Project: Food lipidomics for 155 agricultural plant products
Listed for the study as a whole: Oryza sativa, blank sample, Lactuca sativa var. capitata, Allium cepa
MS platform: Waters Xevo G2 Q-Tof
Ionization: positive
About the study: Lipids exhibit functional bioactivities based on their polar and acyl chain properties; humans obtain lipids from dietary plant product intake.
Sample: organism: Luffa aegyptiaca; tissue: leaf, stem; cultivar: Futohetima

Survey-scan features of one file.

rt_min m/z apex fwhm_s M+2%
11.80 128.108 1.4e3 2 -
11.80 170.130 1.5e3 5 -
11.80 172.173 4.7e2 2 -
11.80 158.155 3.4e2 1 -
11.81 693.450 3.8e2 3 -
11.82 170.128 1.2e3 2 -
11.82 758.566 4.5e2 4 -
11.83 188.959 9.2e2 19 -
11.84 199.173 3.4e2 4 -
11.84 688.480 7.9e2 7 -
11.84 536.434 4.5e2 6 -
11.84 251.184 3.3e2 5 -
11.84 450.364 4.6e2 3 -
11.84 167.033 3.6e2 3 -
11.84 338.339 3.1e2 3 -
11.86 125.108 7.3e2 5 -
11.86 139.125 5.1e2 2 -
11.86 151.123 5.2e2 3 -
11.86 450.355 4.1e2 5 -
11.86 114.091 7.2e2 5 -
11.86 171.146 6.8e2 2 -
11.87 756.547 4.5e2 4 -
11.87 894.539 4.1e2 3 -
11.88 871.577 9.6e2 4 -
11.88 690.513 3.6e2 3 -
11.88 149.025 1.0e3 9 -
11.88 158.155 5.8e2 1 -
11.89 872.559 7.3e2 1 -
11.89 170.155 4.8e2 2 -
11.89 536.440 3.9e2 2 -
11.89 219.172 3.7e2 3 -
11.89 195.121 3.6e2 2 -
11.89 137.107 4.6e2 5 -
11.89 139.121 3.6e2 3 -
11.89 170.130 1.5e3 21 -
11.90 151.121 7.1e2 4 -
11.90 714.510 4.5e2 2 -
11.90 251.190 3.2e2 3 -
11.90 139.044 3.9e2 4 -
11.90 671.459 3.2e2 2 -
